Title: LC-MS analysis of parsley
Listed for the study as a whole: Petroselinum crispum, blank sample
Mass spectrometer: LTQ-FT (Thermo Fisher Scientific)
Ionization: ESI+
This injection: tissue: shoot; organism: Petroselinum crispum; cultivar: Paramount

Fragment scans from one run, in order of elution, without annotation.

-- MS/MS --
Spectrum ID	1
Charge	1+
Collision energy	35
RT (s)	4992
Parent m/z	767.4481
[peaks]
(749.239 100)
(748.184 52)
(704.983 50)
(705.596 44)
(541.144 43)
(437.137 36)
(706.568 35)
(587.135 33)
(503.062 31)
(361.201 31)
(412.664 29)
(712.434 27)
(317.150 27)
(443.323 25)
(532.712 25)
(409.361 24)
(721.046 24)
(731.624 23)
(488.260 22)
(313.275 21)
(599.294 21)
(347.040 21)

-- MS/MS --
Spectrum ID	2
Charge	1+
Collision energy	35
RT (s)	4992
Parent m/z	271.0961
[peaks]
(202.989 100)
(215.090 4)
(256.184 3)
(243.177 2)

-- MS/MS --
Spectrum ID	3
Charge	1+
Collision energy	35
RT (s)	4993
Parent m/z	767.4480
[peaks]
(749.499 100)
(705.344 44)
(731.428 32)
(449.389 25)
(687.013 24)
(467.336 24)
(706.443 23)
(417.272 20)
(617.724 19)
(686.333 19)
(679.577 16)
(635.727 16)
(711.412 15)
(313.265 15)
(621.676 13)
(393.310 13)
(314.386 13)
(463.196 13)
(651.631 13)
(377.206 13)
(687.965 12)
(592.154 11)

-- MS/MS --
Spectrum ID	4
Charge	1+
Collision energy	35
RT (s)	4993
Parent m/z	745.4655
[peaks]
(703.930 100)
(727.526 11)
(722.144 6)
(245.051 6)
(365.233 5)
(685.643 5)
(641.730 5)
(599.294 5)
(720.914 4)
(349.364 4)
(545.332 4)
(267.007 4)
(457.561 3)
(427.389 3)
(367.103 3)
(491.793 3)
(335.274 3)
(715.338 3)
(714.639 3)
(724.174 2)
(256.997 2)
(467.922 2)

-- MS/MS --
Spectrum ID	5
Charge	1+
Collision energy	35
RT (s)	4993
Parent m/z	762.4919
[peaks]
(506.981 100)
(454.700 98)
(708.928 94)
(482.392 89)
(378.225 85)
(471.238 77)
(510.285 77)
(514.952 75)
(351.250 67)
(331.138 64)
(733.237 59)
(642.898 57)
(401.990 54)
(363.210 52)
(674.414 51)
(457.310 47)
(360.098 46)
(299.073 44)
(502.279 44)
(658.205 44)
(452.799 44)
(520.010 42)

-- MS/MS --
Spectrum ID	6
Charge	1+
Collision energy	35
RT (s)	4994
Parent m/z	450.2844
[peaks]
(434.142 100)
(433.399 70)
(393.326 12)
(391.182 7)
(389.301 6)
(416.127 6)
(442.809 5)
(268.816 5)
(431.725 5)
(335.229 4)
(377.271 3)
(367.283 3)
(207.217 3)
(337.254 3)
(251.266 3)
(230.135 3)
(339.292 2)
(347.233 2)
(400.152 2)
(403.207 2)
(349.321 2)
(279.091 2)

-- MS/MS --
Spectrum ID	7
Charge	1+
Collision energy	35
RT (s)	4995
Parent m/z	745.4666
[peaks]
(703.914 100)
(727.184 9)
(721.056 9)
(721.762 7)
(673.806 6)
(571.988 3)
(659.920 2)
(685.848 2)

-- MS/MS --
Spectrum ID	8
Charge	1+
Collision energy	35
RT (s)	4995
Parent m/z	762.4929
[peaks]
(744.335 100)
(549.355 72)
(704.302 47)
(550.509 45)
(566.082 40)
(570.538 34)
(726.377 34)
(408.178 33)
(433.146 33)
(606.242 27)
(424.381 24)
(454.228 22)
(688.450 22)
(427.421 22)
(600.474 22)
(703.536 20)
(702.603 20)
(371.250 20)
(576.430 20)
(402.387 19)
(480.032 19)
(489.965 18)

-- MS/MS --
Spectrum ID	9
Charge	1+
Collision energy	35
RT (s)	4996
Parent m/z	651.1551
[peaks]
(271.065 100)
(519.043 57)
(565.160 6)
(433.121 4)
(475.179 3)
(403.041 3)
(632.507 2)

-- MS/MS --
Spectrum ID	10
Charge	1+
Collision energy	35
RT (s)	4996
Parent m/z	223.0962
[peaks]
(193.022 100)
(195.049 89)
(182.000 24)
(165.003 24)
(207.983 15)
(191.007 7)
(163.036 4)
(134.989 3)
(133.003 3)
(204.990 2)

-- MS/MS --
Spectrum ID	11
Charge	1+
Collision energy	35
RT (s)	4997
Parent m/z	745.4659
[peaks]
(727.417 100)
(431.408 80)
(703.819 75)
(573.872 71)
(513.505 57)
(515.599 42)
(571.482 38)
(373.358 38)
(395.321 32)
(313.252 32)
(535.591 31)
(685.982 31)
(588.219 29)
(615.512 29)
(447.405 27)
(295.354 26)
(684.214 25)
(226.960 23)
(566.284 23)
(685.078 22)
(281.012 22)
(495.323 22)

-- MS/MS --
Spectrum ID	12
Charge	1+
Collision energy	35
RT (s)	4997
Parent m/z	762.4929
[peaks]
(703.540 100)
(515.382 65)
(464.129 44)
(482.254 41)
(667.523 36)
(433.096 34)
(586.637 31)
(581.106 31)
(594.568 30)
(470.231 28)
(745.776 27)
(658.897 26)
(506.513 25)
(744.866 25)
(296.348 24)
(672.832 23)
(723.985 21)
(517.266 18)
(342.187 18)
(592.659 18)
(692.450 18)
(503.558 17)

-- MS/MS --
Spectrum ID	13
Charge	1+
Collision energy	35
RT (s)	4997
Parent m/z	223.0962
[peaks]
(193.035 100)
(195.039 93)
(181.971 26)
(165.046 23)
(208.040 18)
(191.006 7)
(163.094 4)
(135.060 3)
(161.017 2)
(133.076 2)

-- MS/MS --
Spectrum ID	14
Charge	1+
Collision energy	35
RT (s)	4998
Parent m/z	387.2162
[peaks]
(369.238 100)
(134.841 90)
(359.208 65)
(326.834 50)
(368.367 49)
(364.927 25)
(314.275 21)
(371.162 18)
(141.122 18)
(331.092 16)
(204.223 16)
(295.177 15)
(303.059 12)
(181.032 11)
(247.312 10)
(164.929 10)
(122.835 10)
(133.003 10)
(255.013 10)
(351.016 6)

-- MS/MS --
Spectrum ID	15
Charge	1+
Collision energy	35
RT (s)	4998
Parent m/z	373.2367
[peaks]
(355.195 100)
(273.178 66)
(337.354 35)
(255.188 32)
(191.237 22)
(235.206 21)
(259.095 16)
(175.096 16)
(151.037 13)
(317.281 11)
(149.120 9)
(299.363 8)
(221.212 7)
(204.977 7)
(219.019 6)
(177.035 5)
(271.239 5)
(206.865 5)
(203.230 4)
(163.199 4)
(108.963 4)
(245.135 4)

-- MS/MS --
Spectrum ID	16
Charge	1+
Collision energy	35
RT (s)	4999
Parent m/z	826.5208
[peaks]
(664.384 100)
(808.513 85)
(291.267 29)
(784.216 27)
(340.142 23)
(777.645 21)
(562.169 20)
(583.522 18)
(762.385 17)
(742.080 16)
(719.546 10)
(509.440 9)

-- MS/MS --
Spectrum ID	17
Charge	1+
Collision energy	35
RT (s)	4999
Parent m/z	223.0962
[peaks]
(193.004 100)
(195.051 96)
(181.949 26)
(164.989 25)
(207.984 18)
(191.039 7)
(163.050 4)
(135.124 3)
(133.076 2)
(161.023 2)

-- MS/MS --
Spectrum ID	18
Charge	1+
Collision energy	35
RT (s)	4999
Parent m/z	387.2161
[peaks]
(369.240 100)
(340.309 66)
(373.387 29)
(134.942 27)
(314.270 24)
(326.142 21)
(148.975 18)
(203.105 18)
(370.858 13)
(328.201 13)
(281.213 12)
(329.356 11)
(368.205 10)
(273.144 7)
(208.932 7)
(324.929 6)
(269.034 6)

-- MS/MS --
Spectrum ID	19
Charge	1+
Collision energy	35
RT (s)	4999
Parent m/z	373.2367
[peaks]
(357.204 100)
(339.297 9)
(275.245 8)
(257.187 4)
(274.321 4)
(293.066 4)
(191.196 3)
(273.305 3)
(149.085 3)
(235.298 3)
(193.211 2)
(301.232 2)
(151.094 2)

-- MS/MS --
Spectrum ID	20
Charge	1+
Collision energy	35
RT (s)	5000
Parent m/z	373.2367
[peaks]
(355.265 100)
(273.221 49)
(191.103 33)
(337.304 25)
(235.123 17)
(255.252 17)
(175.093 16)
(203.119 11)
(151.053 10)
(229.223 8)
(283.339 6)
(317.150 6)
(257.270 6)
(299.256 6)
(149.006 5)
(205.231 5)
(291.252 4)
(231.149 4)
(259.146 4)
(357.252 4)
(218.787 3)
(245.230 3)

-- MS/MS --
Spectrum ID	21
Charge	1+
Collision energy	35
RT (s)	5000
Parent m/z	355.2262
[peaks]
(149.055 100)
(337.248 34)
(257.148 31)
(191.074 10)
(205.209 5)
(299.218 4)
(231.228 4)
(255.215 3)
(281.274 3)
(271.251 2)
(295.208 2)
(217.171 2)

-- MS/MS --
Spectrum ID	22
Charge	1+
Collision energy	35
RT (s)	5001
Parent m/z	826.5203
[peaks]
(402.243 100)
(765.219 95)
(664.420 92)
(594.568 70)
(790.518 66)
(519.590 64)
(808.472 63)
(643.432 60)
(292.214 56)
(766.200 54)
(491.388 50)
(367.276 49)
(327.751 43)
(578.590 41)
(524.387 38)
(425.382 36)
(614.121 36)
(521.330 31)
(438.525 29)
(582.398 29)
(475.293 27)
(362.891 27)

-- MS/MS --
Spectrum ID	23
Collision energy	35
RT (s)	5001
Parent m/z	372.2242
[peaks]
(354.344 100)
(190.881 31)
(336.113 21)
(356.310 19)
(287.114 15)
(271.197 14)
(290.237 11)
(298.126 10)
(203.047 10)
(257.213 10)
(232.147 9)
(357.879 8)
(269.236 7)
(205.057 7)
(282.311 6)
(255.928 6)
(253.204 6)
(316.178 6)
(339.300 6)
(288.700 6)
(270.231 6)
(206.035 6)

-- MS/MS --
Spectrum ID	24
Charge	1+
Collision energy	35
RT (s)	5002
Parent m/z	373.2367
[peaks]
(355.215 100)
(273.265 61)
(337.268 33)
(191.178 29)
(259.161 22)
(255.237 20)
(235.108 19)
(299.169 17)
(316.983 15)
(175.108 11)
(149.154 10)
(205.061 10)
(150.981 8)
(271.133 8)
(256.923 7)
(204.021 5)
(327.131 4)
(162.986 4)
(272.306 4)
(132.975 4)
(165.065 4)
(203.240 3)

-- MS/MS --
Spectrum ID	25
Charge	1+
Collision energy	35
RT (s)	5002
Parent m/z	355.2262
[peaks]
(148.971 100)
(337.210 33)
(257.220 32)
(191.041 10)
(205.019 5)
(231.172 4)
(299.156 4)
(255.093 4)
(281.268 3)
(271.155 3)
(151.091 2)
(295.297 2)
(217.213 2)

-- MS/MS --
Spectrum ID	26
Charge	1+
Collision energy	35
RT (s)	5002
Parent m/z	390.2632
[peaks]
(372.318 100)
(344.354 36)
(290.034 30)
(361.993 28)
(372.953 27)
(282.191 25)
(253.029 24)
(283.189 24)
(164.073 24)
(311.686 22)
(315.696 22)
(312.874 22)
(270.259 22)
(136.925 21)
(226.087 20)
(285.215 19)
(376.295 19)
(346.679 17)
(360.317 17)
(162.905 15)
(354.258 14)
(257.224 14)

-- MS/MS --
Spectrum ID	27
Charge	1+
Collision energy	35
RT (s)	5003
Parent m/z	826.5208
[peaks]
(664.507 100)
(808.748 97)
(692.435 71)
(627.350 58)
(646.522 58)
(768.391 52)
(578.189 47)
(553.045 46)
(639.126 44)
(341.267 43)
(746.573 42)
(685.462 41)
(456.443 40)
(754.543 35)
(453.228 34)
(667.578 31)
(647.921 29)
(750.055 29)
(729.375 29)
(492.882 27)
(454.399 27)
(619.605 26)

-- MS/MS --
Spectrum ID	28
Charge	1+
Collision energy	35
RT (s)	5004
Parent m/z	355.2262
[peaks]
(149.052 100)
(337.294 38)
(257.171 37)
(191.160 11)
(205.098 7)
(299.253 5)
(255.100 4)
(281.278 3)
(271.257 3)
(151.015 3)
(231.202 3)
(217.159 2)
(295.327 2)

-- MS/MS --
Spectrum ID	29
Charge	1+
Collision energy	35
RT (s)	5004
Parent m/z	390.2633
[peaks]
(372.127 100)
(344.347 40)
(297.985 38)
(225.254 25)
(165.214 21)
(255.212 20)
(375.217 17)
(312.223 16)
(332.788 14)
(318.723 10)
(283.274 10)
(188.930 10)
(341.267 10)
(259.265 7)
(228.046 7)
(358.429 6)
(251.232 6)
(372.967 5)
(298.745 5)
(315.240 5)
(334.379 5)
(320.966 5)

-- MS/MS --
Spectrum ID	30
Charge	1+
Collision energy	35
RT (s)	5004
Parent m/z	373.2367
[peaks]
(356.158 100)
(338.260 45)
(312.170 34)
(175.115 20)
(236.279 19)
(358.007 16)
(293.316 15)
(275.096 14)
(339.081 14)
(296.883 12)
(347.097 12)
(162.077 11)
(274.286 10)
(346.213 9)
(263.120 7)
(287.210 7)
(256.885 6)
(333.101 6)
(326.858 5)
(203.150 5)
(189.900 5)
(269.119 5)

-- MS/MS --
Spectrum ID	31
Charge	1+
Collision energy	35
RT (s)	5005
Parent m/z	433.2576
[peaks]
(251.137 100)
(269.013 39)
(271.159 38)
(414.934 32)
(233.138 27)
(215.230 25)
(147.046 11)
(375.300 8)
(403.352 6)
(195.062 5)
(135.042 4)
(169.075 3)
(165.105 3)
(349.160 3)
(137.175 3)
(423.694 3)
(405.161 3)
(148.999 3)
(313.294 2)
(389.365 2)
(418.196 2)
(154.957 2)

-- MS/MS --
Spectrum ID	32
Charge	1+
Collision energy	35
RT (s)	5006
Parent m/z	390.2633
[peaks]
(372.099 100)
(344.312 56)
(269.165 30)
(311.347 25)
(372.766 25)
(216.173 24)
(362.219 23)
(156.101 22)
(346.698 21)
(340.370 20)
(334.188 20)
(348.377 20)
(143.056 16)
(235.065 15)
(367.700 15)
(153.081 14)
(203.068 14)
(380.726 14)
(257.724 13)
(330.813 13)
(164.187 11)
(302.200 11)

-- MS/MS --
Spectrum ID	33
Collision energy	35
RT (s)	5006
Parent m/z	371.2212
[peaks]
(353.265 100)
(355.360 27)
(297.178 21)
(150.968 13)
(327.226 11)
(221.189 10)
(255.163 9)
(205.146 9)
(271.208 8)
(164.963 8)
(352.026 8)
(228.882 8)
(197.200 5)
(242.143 5)
(201.081 5)
(325.108 5)
(269.305 5)
(245.212 5)
(168.848 4)
(177.015 4)
(195.049 4)
(233.160 4)

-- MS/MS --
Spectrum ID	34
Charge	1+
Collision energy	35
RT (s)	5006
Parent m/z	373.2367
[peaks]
(356.359 100)
(192.152 92)
(274.253 63)
(273.307 58)
(332.243 53)
(358.040 37)
(312.316 37)
(259.315 30)
(315.267 21)
(217.961 21)
(338.317 19)
(166.151 18)
(329.175 17)
(256.216 16)
(278.099 16)
(267.302 15)
(121.074 13)
(334.275 10)

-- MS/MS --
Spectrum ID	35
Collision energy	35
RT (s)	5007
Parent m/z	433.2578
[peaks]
(251.097 100)
(269.151 39)
(271.110 37)
(233.210 29)
(414.979 28)
(215.126 18)
(146.977 10)
(403.073 10)
(402.098 5)
(349.173 4)
(151.048 3)
(135.036 3)
(187.145 3)
(405.286 3)
(418.192 3)
(149.087 3)
(164.963 3)
(155.122 3)
(321.344 3)

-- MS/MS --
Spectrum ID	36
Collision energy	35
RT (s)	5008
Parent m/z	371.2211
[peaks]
(353.221 100)
(165.213 22)
(354.772 20)
(271.043 19)
(296.926 16)
(231.274 15)
(314.805 10)
(253.316 8)
(279.214 8)
(191.185 8)
(328.104 7)
(313.217 7)
(175.125 6)
(233.238 6)
(239.298 6)
(247.292 6)
(221.077 6)
(129.117 5)
(269.101 5)
(255.112 5)
(171.047 5)
(325.359 4)

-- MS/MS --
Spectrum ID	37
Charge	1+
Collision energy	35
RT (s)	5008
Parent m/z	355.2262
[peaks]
(338.237 100)
(258.203 91)
(148.981 66)
(150.068 59)
(257.110 29)
(191.047 19)
(192.132 11)
(300.219 10)
(232.212 7)
(218.113 7)
(272.188 7)
(256.243 7)
(206.206 6)
(328.138 6)
(274.116 5)
(204.962 5)
(151.124 5)
(231.251 3)
(220.211 3)
(255.245 3)
(204.238 3)
(320.223 2)

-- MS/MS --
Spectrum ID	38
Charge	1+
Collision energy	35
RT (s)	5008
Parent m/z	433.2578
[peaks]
(251.116 100)
(271.012 44)
(269.159 44)
(233.188 39)
(415.362 25)
(215.204 24)
(414.719 20)
(403.329 15)
(146.961 8)
(402.364 6)
(135.145 5)
(169.024 4)
(282.963 4)
(405.064 3)
(371.238 3)
(418.111 3)
(401.125 3)
(164.924 3)
(187.028 3)
(159.104 3)
(137.095 2)
(363.165 2)

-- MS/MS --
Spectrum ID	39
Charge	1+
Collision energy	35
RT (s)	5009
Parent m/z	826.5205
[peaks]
(665.507 100)
(809.955 95)
(455.147 55)
(743.643 50)
(425.286 49)
(441.265 45)
(650.885 39)
(474.449 35)
(594.077 32)
(594.959 30)
(581.503 30)
(511.194 29)
(555.072 27)
(451.061 25)
(471.469 25)
(549.279 25)
(795.752 24)
(522.848 23)
(767.301 22)
(497.431 20)
(383.378 20)
(756.578 19)

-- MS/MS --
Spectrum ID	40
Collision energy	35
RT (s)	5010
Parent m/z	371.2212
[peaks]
(353.355 100)
(354.934 40)
(352.371 34)
(362.292 32)
(335.290 18)
(203.117 16)
(295.279 15)
(340.072 14)
(339.178 13)
(337.996 13)
(325.241 11)
(244.952 11)
(291.261 11)
(327.237 10)
(132.989 9)
(329.127 9)
(271.081 8)
(275.178 8)
(162.959 8)
(202.080 8)
(183.110 8)
(241.292 7)

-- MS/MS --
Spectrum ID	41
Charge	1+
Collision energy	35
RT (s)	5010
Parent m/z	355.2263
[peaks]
(338.287 100)
(258.183 80)
(148.972 63)
(149.977 52)
(257.227 36)
(192.151 13)
(206.132 8)
(300.328 8)
(256.176 7)
(272.179 6)
(296.336 5)
(205.098 4)
(282.268 4)
(274.056 4)
(240.276 3)
(298.297 3)
(328.029 3)
(230.112 2)
(268.029 2)
(150.941 2)

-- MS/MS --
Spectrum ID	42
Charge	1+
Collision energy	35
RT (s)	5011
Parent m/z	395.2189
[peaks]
(245.110 100)
(377.203 80)
(376.269 40)
(311.184 33)
(190.040 26)
(189.021 16)
(243.239 15)
(379.263 15)
(312.246 13)
(358.799 10)
(319.250 9)
(380.359 8)
(378.402 8)
(321.302 8)
(155.080 8)
(307.369 8)
(260.975 7)
(133.966 7)
(257.276 7)
(175.022 7)
(281.118 6)
(337.016 6)

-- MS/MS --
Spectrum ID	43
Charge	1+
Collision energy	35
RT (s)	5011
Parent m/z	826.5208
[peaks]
(809.511 100)
(295.100 60)
(569.373 60)
(765.089 58)
(665.487 50)
(723.703 49)
(637.011 48)
(423.079 47)
(465.520 45)
(681.328 41)
(767.385 39)
(408.365 39)
(693.645 35)
(401.281 33)
(621.002 31)
(557.289 29)
(583.122 29)
(455.295 29)
(433.487 27)
(769.773 26)
(766.154 25)
(403.368 23)

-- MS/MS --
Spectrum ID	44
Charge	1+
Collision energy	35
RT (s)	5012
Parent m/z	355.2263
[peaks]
(338.346 100)
(148.984 59)
(258.271 46)
(150.069 43)
(257.280 25)
(191.174 11)
(300.233 11)
(205.947 9)
(192.110 7)
(272.067 6)
(230.231 6)
(256.184 6)
(151.131 4)
(280.895 4)
(232.174 4)
(231.119 3)
(108.122 3)
(333.032 2)
(313.723 2)

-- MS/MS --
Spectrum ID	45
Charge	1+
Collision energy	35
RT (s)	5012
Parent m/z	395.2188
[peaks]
(245.124 100)
(377.289 88)
(379.301 24)
(376.297 23)
(243.117 21)
(257.167 16)
(311.134 15)
(261.137 14)
(269.849 12)
(154.867 11)
(161.932 11)
(281.075 10)
(337.047 9)
(279.248 9)
(181.155 8)
(335.281 8)
(367.296 8)
(363.232 7)
(309.245 7)
(147.051 7)
(213.022 7)
(189.131 6)

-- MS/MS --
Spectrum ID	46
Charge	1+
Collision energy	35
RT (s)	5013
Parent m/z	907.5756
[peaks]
(455.179 100)
(454.171 77)
(313.363 37)
(890.305 20)
(437.385 19)
(519.341 14)
(314.234 14)
(436.148 12)
(599.824 11)
(865.019 10)
(891.246 10)
(846.222 9)
(682.605 9)
(435.428 8)
(806.398 7)
(860.275 6)
(847.436 6)
(394.148 5)
(546.782 4)
(458.780 4)
(580.476 3)

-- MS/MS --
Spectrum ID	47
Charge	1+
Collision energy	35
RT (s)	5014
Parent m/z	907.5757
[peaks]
(454.154 100)
(455.197 43)
(314.271 15)
(890.819 12)
(848.440 12)
(437.412 12)
(889.902 9)
(313.308 9)
(436.142 8)
(401.209 7)
(720.300 6)
(861.776 5)
(621.380 4)
(414.062 4)
(819.775 4)
(385.336 3)
(613.188 3)
(645.352 3)
(820.487 3)
(412.453 3)
(642.394 2)
(773.458 2)

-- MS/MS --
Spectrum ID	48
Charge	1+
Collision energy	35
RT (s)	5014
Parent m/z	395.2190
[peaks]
(377.253 100)
(245.182 64)
(311.119 31)
(312.181 22)
(147.059 21)
(376.175 17)
(189.112 16)
(335.209 16)
(378.270 14)
(256.972 12)
(367.369 9)
(366.364 9)
(261.185 8)
(175.946 8)
(355.666 8)
(359.317 8)
(380.344 7)
(307.334 7)
(279.310 7)
(154.900 6)
(267.163 6)
(193.166 6)

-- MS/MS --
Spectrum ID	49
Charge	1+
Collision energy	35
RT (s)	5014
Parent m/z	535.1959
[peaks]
(517.357 100)
(493.321 49)
(475.333 49)
(358.202 34)
(518.231 33)
(357.179 28)
(328.978 26)
(473.467 26)
(477.338 26)
(341.174 26)
(387.377 25)
(442.287 25)
(348.962 24)
(314.272 24)
(445.314 23)
(403.311 23)
(176.948 23)
(464.347 22)
(516.696 21)
(255.116 21)
(447.473 19)
(461.151 18)

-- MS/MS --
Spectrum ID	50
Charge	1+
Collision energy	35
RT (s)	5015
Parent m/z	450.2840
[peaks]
(440.733 100)
(377.407 96)
(393.313 84)
(355.092 62)
(394.402 59)
(307.227 51)
(399.117 45)
(197.121 42)
(406.461 33)
(391.122 32)
(281.242 27)
(354.286 25)
(266.934 22)
(222.014 20)
(361.271 20)
(235.160 18)
(392.032 17)
(431.771 12)

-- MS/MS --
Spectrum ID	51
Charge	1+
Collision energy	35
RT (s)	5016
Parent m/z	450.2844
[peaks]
(431.944 100)
(432.790 60)
(367.437 47)
(324.369 45)
(348.426 29)
(361.436 28)
(252.825 20)
(248.870 16)
(312.907 16)
(405.227 14)
(293.037 13)
(283.228 12)
(336.162 12)
(189.106 10)

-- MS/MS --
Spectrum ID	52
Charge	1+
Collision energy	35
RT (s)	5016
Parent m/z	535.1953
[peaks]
(517.296 100)
(516.680 75)
(475.338 71)
(341.231 66)
(309.118 48)
(493.373 42)
(461.697 34)
(476.356 33)
(519.034 27)
(435.336 27)
(489.664 27)
(358.289 27)
(429.286 24)
(357.189 23)
(464.658 21)
(403.197 21)
(436.310 18)
(352.873 18)
(477.478 17)
(508.471 17)
(491.449 16)
(365.282 16)

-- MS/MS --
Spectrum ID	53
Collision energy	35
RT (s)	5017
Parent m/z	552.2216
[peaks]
(534.355 100)
(363.313 35)
(489.203 35)
(392.668 33)
(517.002 33)
(433.247 31)
(535.134 30)
(485.547 29)
(493.226 27)
(449.477 26)
(381.099 25)
(543.238 24)
(491.718 23)
(308.928 23)
(505.302 23)
(323.288 23)
(434.440 22)
(520.605 19)
(227.172 19)
(313.303 19)
(211.041 19)
(385.404 19)

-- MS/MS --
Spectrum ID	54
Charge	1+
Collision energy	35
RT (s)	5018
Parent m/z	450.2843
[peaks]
(432.716 100)
(393.390 21)
(246.162 18)
(287.220 16)
(408.268 13)
(416.166 11)
(138.834 10)
(290.290 10)
(281.105 9)
(325.335 8)
(225.128 7)
(360.989 7)
(184.203 5)

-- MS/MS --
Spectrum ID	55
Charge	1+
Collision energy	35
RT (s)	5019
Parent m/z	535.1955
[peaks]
(517.434 100)
(358.393 40)
(309.174 32)
(516.451 26)
(379.307 21)
(493.434 21)
(353.160 18)
(419.278 16)
(475.336 15)
(251.258 15)
(477.258 15)
(329.040 14)
(283.065 10)
(431.218 10)
(357.209 10)
(501.582 9)
(381.032 8)
(503.542 8)
(331.286 8)
(191.079 7)
(271.216 7)
(442.997 7)

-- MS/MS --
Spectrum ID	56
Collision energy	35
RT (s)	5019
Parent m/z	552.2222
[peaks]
(534.450 100)
(533.368 69)
(491.321 32)
(351.231 18)
(492.392 18)
(506.761 17)
(517.419 17)
(503.528 16)
(420.347 16)
(296.264 16)
(435.334 15)
(276.974 14)
(365.401 14)
(308.140 14)
(447.000 14)
(451.175 13)
(370.987 13)
(394.423 13)
(521.758 13)
(494.350 13)
(265.041 12)
(507.414 12)

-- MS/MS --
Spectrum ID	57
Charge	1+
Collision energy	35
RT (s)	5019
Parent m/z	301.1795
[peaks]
(286.117 100)
(283.242 24)
(241.047 19)
(269.234 17)
(259.265 10)
(287.109 9)
(245.161 5)
(273.162 5)
(219.223 3)
(265.211 3)
(243.120 3)
(173.006 3)
(233.121 3)
(255.251 3)
(237.033 2)
(227.157 2)

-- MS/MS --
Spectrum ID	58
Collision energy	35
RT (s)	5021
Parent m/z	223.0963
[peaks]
(195.058 100)
(193.014 99)
(164.976 25)
(182.076 23)
(208.030 19)
(206.939 11)
(190.992 9)
(163.128 5)
(135.101 3)
(204.976 3)
(160.991 2)
(133.065 2)

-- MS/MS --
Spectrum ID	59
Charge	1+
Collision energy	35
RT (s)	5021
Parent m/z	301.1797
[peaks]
(286.007 100)
(241.036 55)
(283.067 42)
(269.260 29)
(287.173 22)
(259.179 15)
(272.948 8)
(265.201 6)
(213.116 5)
(245.133 5)
(191.235 5)
(169.193 5)
(255.213 4)
(227.217 3)
(193.181 3)
(205.017 2)
(217.195 2)
(113.030 2)
(243.226 2)
(201.225 2)
(224.965 2)
(284.121 2)

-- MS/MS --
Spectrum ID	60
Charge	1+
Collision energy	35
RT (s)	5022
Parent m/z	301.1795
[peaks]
(286.138 100)
(241.063 50)
(269.159 32)
(283.154 26)
(259.118 19)
(287.106 15)
(255.073 8)
(265.157 6)
(243.237 5)
(225.010 5)
(191.163 4)
(245.154 4)
(247.156 3)
(199.198 3)
(271.266 3)
(229.000 3)
(173.115 2)
(239.039 2)
(208.832 2)
(223.212 2)
(175.100 2)
(259.849 2)

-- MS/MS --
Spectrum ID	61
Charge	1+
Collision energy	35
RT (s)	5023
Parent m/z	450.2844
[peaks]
(433.424 100)
(391.203 46)
(363.369 23)
(407.229 21)
(337.386 19)
(347.145 16)
(287.284 13)
(263.314 12)
(351.401 11)
(375.311 10)
(434.199 10)
(320.946 10)
(404.972 10)
(223.282 10)
(249.165 10)
(209.156 9)
(205.263 9)
(362.323 9)
(393.151 9)
(185.045 9)
(264.328 8)
(366.312 8)

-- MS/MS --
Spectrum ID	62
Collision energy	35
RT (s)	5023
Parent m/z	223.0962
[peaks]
(193.059 100)
(195.000 96)
(165.104 24)
(182.025 24)
(207.987 21)
(207.005 16)
(191.058 8)
(163.033 5)
(135.040 4)
(204.979 4)
(132.973 3)
(137.069 2)
(161.073 2)
(180.885 2)

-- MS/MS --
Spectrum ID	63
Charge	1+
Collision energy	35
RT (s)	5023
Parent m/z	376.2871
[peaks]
(358.231 100)
(359.228 54)
(367.304 32)
(341.324 31)
(210.152 17)
(133.079 15)
(243.293 14)
(298.915 14)
(208.051 14)
(311.136 14)
(331.278 12)
(313.963 12)
(332.744 11)
(335.332 11)
(317.988 10)
(278.261 10)
(275.330 10)
(320.213 9)
(286.930 9)
(263.068 9)
(295.258 8)
(175.183 8)
